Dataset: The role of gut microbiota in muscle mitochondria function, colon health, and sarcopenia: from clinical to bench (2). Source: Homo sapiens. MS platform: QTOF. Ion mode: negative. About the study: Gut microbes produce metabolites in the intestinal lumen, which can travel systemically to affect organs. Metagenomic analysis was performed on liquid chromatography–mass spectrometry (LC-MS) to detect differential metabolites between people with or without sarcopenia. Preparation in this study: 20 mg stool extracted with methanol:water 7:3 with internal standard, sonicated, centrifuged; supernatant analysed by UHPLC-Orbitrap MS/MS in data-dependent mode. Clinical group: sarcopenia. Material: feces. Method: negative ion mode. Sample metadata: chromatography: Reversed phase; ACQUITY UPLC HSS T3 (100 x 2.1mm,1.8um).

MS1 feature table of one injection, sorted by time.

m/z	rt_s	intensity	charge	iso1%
536.133	303	4.2e2	-	-
525.117	303	4.0e2	-	-
488.100	303	3.9e2	-	-
535.101	303	3.1e2	-	-
238.077	303	9.1e2	-	-
338.103	303	4.7e2	-	-
473.136	303	4.4e2	-	-
512.099	303	4.4e2	-	-
258.819	303	4.2e2	-	-
201.834	304	7.8e2	-	-
119.037	304	3.0e2	-	-
385.167	304	2.6e2	-	-
192.958	304	7.9e2	-	-
198.907	304	4.4e2	-	-
371.169	305	4.1e2	-	-
241.144	305	3.8e2	-	-
119.948	305	3.4e2	-	-
211.946	305	2.7e2	-	-
383.153	305	1.3e3	-	-
657.312	306	6.0e2	-	-
173.082	306	4.5e2	-	-
268.953	306	2.9e2	-	-
558.073	306	6.4e2	-	-
179.841	306	4.6e2	-	-
622.944	306	4.3e2	-	-
170.885	306	3.4e2	-	-
482.088	307	1.3e3	-	-
523.101	307	4.7e2	-	-
488.238	307	3.7e2	-	-
323.623	307	3.0e2	-	-
474.085	307	1.4e3	-	-
492.279	307	6.9e2	-	-
229.144	307	6.6e2	-	-
359.170	308	1.5e3	-	-
134.895	308	3.6e2	-	-
487.236	308	1.4e3	-	-
329.102	308	1.3e3	-	-
225.927	308	1.0e3	-	-
129.092	308	4.5e2	-	-
514.892	308	4.0e2	-	-
481.091	308	3.7e2	-	-
474.116	309	3.9e2	-	-
540.129	309	3.8e2	-	-
484.207	309	3.3e2	-	-
515.129	309	1.7e3	1	28
581.142	309	1.5e3	1	34
304.077	309	9.6e2	-	-
446.126	309	8.7e2	-	-
125.874	309	5.2e2	-	-
390.058	309	4.1e2	-	-
189.957	309	3.1e2	-	-
91.056	309	2.3e2	-	-
534.117	310	6.2e2	-	-
299.979	310	2.9e2	-	-
259.816	310	1.6e3	-	-
447.205	310	8.7e2	-	-
471.121	310	6.2e2	-	-
349.084	310	5.0e2	-	-
222.832	310	4.7e2	-	-
222.952	311	9.5e2	-	-
197.903	311	5.0e2	-	-
357.190	311	5.0e2	-	-
620.226	311	1.3e3	1	33
981.015	311	2.8e2	-	-
542.941	312	8.7e2	-	-
530.072	312	1.3e3	1	32
540.944	312	1.2e3	-	-
438.061	312	1.1e3	-	-
580.916	312	9.6e2	-	-
833.166	312	7.8e2	-	-
491.285	312	6.4e2	-	-
474.038	312	5.6e2	-	-
517.021	312	4.4e2	-	-
536.027	312	4.2e2	-	-
726.381	312	4.1e2	-	-
415.101	312	3.9e2	-	-
501.056	313	9.8e2	-	-
531.216	313	6.7e2	-	-
789.375	313	4.7e2	-	-
256.822	313	3.9e2	-	-
213.113	313	3.7e2	-	-
983.990	313	3.2e2	-	-
594.210	313	2.9e2	-	-
613.188	313	1.3e3	1	35
762.357	313	3.8e2	-	-
405.264	314	1.6e3	1	29
394.197	314	4.4e2	-	-
441.242	314	3.9e2	-	-
113.989	314	3.7e2	-	-
385.170	314	8.9e2	-	-
629.213	314	5.3e2	-	-
564.127	314	4.9e2	-	-
536.212	314	4.6e2	-	-
224.062	314	4.5e2	-	-
427.234	314	2.6e2	-	-
513.204	315	1.1e3	-	-
141.017	315	8.5e2	-	-
501.133	315	8.2e2	-	-
227.128	315	4.6e2	-	-
549.181	315	4.3e2	-	-
173.013	315	3.3e2	-	-
166.865	315	4.4e2	-	-
562.941	315	4.3e2	-	-
210.949	315	3.2e2	-	-
681.213	316	1.6e3	-	-
482.102	316	1.0e3	1	32
431.182	316	6.1e2	-	-
341.196	316	3.6e2	-	-
299.979	316	3.0e2	-	-
357.101	316	1.5e3	-	-
445.189	316	1.2e3	-	-
492.256	316	7.2e2	-	-
297.983	316	5.3e2	-	-
243.160	316	3.8e2	-	-
572.115	316	3.7e2	-	-
815.565	317	1.4e3	1	43
568.119	317	1.3e3	-	-
570.117	317	1.1e3	-	-
532.143	317	9.8e2	-	-
534.140	317	8.0e2	-	-
489.281	317	5.2e2	-	-
527.228	317	4.6e2	-	-
211.000	317	2.7e2	-	-
385.183	317	1.2e3	-	-
465.237	317	5.7e2	-	-
545.196	317	3.9e2	-	-
474.130	318	9.4e2	-	-
168.030	318	5.9e2	-	-
158.847	318	3.8e2	-	-
251.067	318	3.7e2	-	-
319.164	318	3.5e2	-	-
1036.992	318	3.1e2	-	-
536.123	318	5.1e2	-	-
600.992	318	4.4e2	-	-
598.996	318	4.1e2	-	-
215.129	318	3.6e2	-	-
981.016	318	3.0e2	-	-
526.084	319	6.2e2	-	-
125.874	319	4.2e2	-	-
222.830	319	3.5e2	-	-
608.189	319	3.4e2	-	-
249.977	319	2.8e2	-	-
146.966	319	1.1e3	-	-
587.278	320	9.4e2	-	-
421.259	320	6.2e2	-	-
650.273	320	5.1e2	-	-
232.059	320	4.4e2	-	-
117.929	320	3.7e2	-	-
179.841	320	3.2e2	-	-
231.063	320	1.4e3	-	-
307.050	320	8.6e2	-	-
311.898	320	6.2e2	-	-
309.901	320	5.8e2	-	-
429.194	320	5.5e2	-	-
241.144	320	3.6e2	-	-
394.198	320	3.2e2	-	-
181.123	321	4.6e2	-	-
608.049	321	1.3e3	-	-
485.220	321	8.5e2	-	-
624.016	321	5.8e2	-	-
225.113	321	5.2e2	-	-
134.894	321	5.0e2	-	-
224.827	321	3.5e2	-	-
1037.136	322	5.9e2	-	-
1021.168	322	4.2e2	-	-
653.939	322	3.9e2	-	-
356.059	322	7.1e2	-	-
616.960	322	5.4e2	-	-
292.097	322	4.5e2	-	-
589.037	323	1.7e3	-	-
337.095	323	5.7e2	-	-
1030.119	323	5.3e2	1	52
264.067	323	4.9e2	-	-
602.093	323	1.6e3	1	34
652.937	323	1.4e3	-	-
975.192	323	1.0e3	1	63
265.073	323	3.7e2	-	-
370.075	324	1.6e3	1	31
520.035	324	5.3e2	-	-
533.085	324	4.9e2	-	-
486.082	324	4.8e2	-	-
567.939	324	3.5e2	-	-
805.208	324	6.8e2	-	-
323.115	324	6.4e2	-	-
550.148	324	3.5e2	-	-
487.082	325	5.7e2	-	-
573.076	325	1.8e3	1	29
460.106	325	1.1e3	-	-
511.086	325	1.0e3	-	-
343.212	325	6.9e2	-	-
174.121	325	3.8e2	-	-
526.056	325	3.6e2	-	-
609.051	325	2.9e2	-	-
366.133	326	1.8e3	1	26
594.211	326	1.5e3	1	30
531.215	326	1.3e3	1	32
537.117	326	6.2e2	-	-
567.192	326	5.2e2	-	-
981.015	326	2.5e2	-	-
576.200	326	9.3e2	-	-
224.827	326	4.0e2	-	-
222.952	327	7.2e2	-	-
513.205	327	6.2e2	-	-
227.129	327	4.0e2	-	-
564.164	327	3.9e2	-	-
222.830	327	3.8e2	-	-
407.279	327	3.6e2	-	-
117.020	327	3.6e2	-	-
117.929	327	3.2e2	-	-
520.908	327	2.5e2	-	-
259.816	327	1.3e3	-	-
141.868	327	1.2e3	-	-
146.966	327	9.3e2	-	-
143.865	327	7.0e2	-	-
515.220	327	5.8e2	-	-
243.898	327	4.8e2	-	-
195.933	327	4.5e2	-	-
241.144	327	3.9e2	-	-
197.903	327	3.8e2	-	-
203.832	327	3.5e2	-	-
229.144	327	3.5e2	-	-
217.850	327	3.4e2	-	-
168.029	327	2.7e2	-	-
585.262	328	1.8e3	1	35
621.238	328	8.6e2	-	-
201.834	328	6.2e2	-	-
194.928	328	6.1e2	-	-
199.134	328	5.0e2	-	-
463.080	328	9.3e2	-	-
400.085	328	8.9e2	-	-
225.926	328	8.1e2	-	-
141.017	328	6.5e2	-	-
223.839	328	6.4e2	-	-
675.302	328	5.4e2	-	-
173.013	328	3.2e2	-	-
393.193	328	2.6e2	-	-
515.267	329	1.1e3	1	35
296.114	329	1.1e3	-	-
59.015	329	4.9e2	-	-
572.166	329	7.1e2	-	-
220.846	329	3.4e2	-	-
297.983	329	3.3e2	-	-
578.216	330	1.5e3	1	33
601.181	330	1.2e3	1	43
385.169	330	1.0e3	-	-
441.241	330	5.1e2	-	-
465.285	330	4.9e2	-	-
225.112	330	4.8e2	-	-
648.030	330	4.6e2	-	-
650.028	330	4.3e2	-	-
607.138	330	3.6e2	-	-
605.124	330	3.1e2	-	-
506.159	330	1.8e3	1	27
479.140	330	9.5e2	-	-
545.148	330	5.3e2	-	-
192.958	330	4.9e2	-	-
481.137	330	4.2e2	-	-
569.190	330	3.9e2	-	-
211.946	330	3.5e2	-	-
243.160	330	2.4e2	-	-
603.272	331	1.8e3	-	-
413.199	331	1.1e3	-	-
639.249	331	8.2e2	-	-
174.997	331	1.4e3	-	-
518.147	332	5.2e2	-	-
498.104	332	4.5e2	-	-
988.201	333	1.0e3	1	49
278.081	333	3.9e2	-	-
632.967	333	3.8e2	-	-
558.082	334	4.0e2	-	-
963.228	334	3.9e2	-	-
860.296	334	4.1e2	-	-
589.117	335	1.2e3	1	31
598.986	335	1.3e3	1	35
913.282	335	8.6e2	-	-
201.802	336	1.1e3	-	-
594.069	336	9.2e2	-	-
276.160	336	8.9e2	-	-
193.815	336	5.4e2	-	-
164.836	336	1.6e3	-	-
472.106	336	1.1e3	1	30
366.134	336	8.9e2	-	-
158.847	336	4.1e2	-	-
610.036	336	2.9e2	-	-
490.114	337	6.0e2	-	-
134.895	337	4.0e2	-	-
383.206	337	3.7e2	-	-
215.129	337	1.8e3	-	-
576.201	337	7.8e2	-	-
585.156	337	4.1e2	-	-
259.816	338	1.3e3	-	-
523.165	338	1.1e3	1	31
141.868	338	8.5e2	-	-
127.113	338	7.5e2	-	-
223.840	338	5.7e2	-	-
201.834	338	5.4e2	-	-
195.933	338	4.5e2	-	-
513.205	338	4.3e2	-	-
229.144	338	3.6e2	-	-
534.196	338	1.5e3	1	28
403.269	338	1.4e3	-	-
172.994	338	9.8e2	-	-
507.177	338	6.2e2	-	-
197.903	338	3.8e2	-	-
220.846	338	3.4e2	-	-
256.821	338	3.2e2	-	-
217.850	338	3.1e2	-	-
268.953	338	3.1e2	-	-
345.227	339	1.5e3	-	-
466.265	339	5.1e2	-	-
562.924	339	3.8e2	-	-
211.947	339	3.7e2	-	-
210.950	339	3.5e2	-	-
608.190	340	8.8e2	-	-
444.179	340	8.3e2	-	-
635.167	340	4.0e2	-	-
529.199	340	8.6e2	-	-
592.194	340	5.6e2	-	-
633.156	340	5.2e2	-	-
249.978	340	3.1e2	-	-
600.197	341	1.3e3	1	30
678.059	341	1.0e3	1	32
676.061	341	1.0e3	-	-
573.179	341	6.3e2	-	-
640.085	341	4.5e2	-	-
440.275	341	3.9e2	-	-
652.140	341	2.8e2	-	-
413.255	341	2.8e2	-	-
173.013	341	5.0e2	-	-
552.101	341	4.3e2	-	-
575.176	341	3.6e2	-	-
676.182	341	3.6e2	-	-
616.178	341	3.5e2	-	-
597.223	342	5.6e2	-	-
673.209	342	3.1e2	-	-
625.339	342	1.5e3	1	42
366.134	342	1.1e3	-	-
344.059	343	1.5e3	-	-
805.207	343	1.3e3	1	50
424.083	343	6.9e2	-	-
520.035	343	4.4e2	-	-
622.952	343	4.3e2	-	-
487.077	344	1.1e3	-	-
265.074	344	6.0e2	-	-
323.116	344	4.8e2	-	-
460.059	344	4.6e2	-	-
580.063	344	3.1e2	-	-
623.254	344	1.1e3	1	39
981.017	344	3.2e2	-	-
268.953	344	3.1e2	-	-
293.139	345	5.9e2	-	-
623.323	345	4.6e2	-	-
115.041	345	4.0e2	-	-
1001.446	345	3.6e2	-	-
218.080	345	3.5e2	-	-
815.565	345	1.4e3	-	-
492.257	345	6.6e2	-	-
364.940	345	4.9e2	-	-
489.282	345	4.3e2	-	-
608.189	345	4.0e2	-	-
585.262	345	3.5e2	-	-
532.144	346	4.8e2	-	-
568.118	346	4.6e2	-	-
570.117	346	4.0e2	-	-
545.195	346	3.2e2	-	-
455.263	346	2.5e2	-	-
657.311	346	4.1e2	-	-
445.188	347	9.4e2	-	-
443.170	347	9.1e2	-	-
363.941	347	3.0e2	-	-
129.092	348	1.2e3	-	-
611.172	348	8.6e2	-	-
525.164	348	3.7e2	-	-
494.087	348	9.3e2	-	-
393.193	348	2.9e2	-	-
256.821	348	2.6e2	-	-
645.290	349	9.2e2	1	39
570.073	349	5.9e2	-	-
634.946	349	5.2e2	-	-
632.946	349	5.0e2	-	-
573.050	349	3.9e2	-	-
522.306	349	7.4e2	1	44
465.284	349	6.4e2	-	-
193.816	349	5.8e2	-	-
217.850	349	3.2e2	-	-
198.907	349	3.0e2	-	-
664.252	350	7.8e2	-	-
565.177	350	5.4e2	-	-
553.320	350	4.5e2	-	-
158.847	350	4.3e2	-	-
258.819	350	3.6e2	-	-
297.113	351	1.8e3	-	-
446.127	351	1.3e3	-	-
509.122	351	1.2e3	-	-
411.105	351	4.9e2	-	-
532.102	351	4.6e2	-	-
469.106	351	3.7e2	-	-
164.836	351	1.4e3	-	-
685.245	351	1.4e3	1	38
333.089	351	7.9e2	-	-
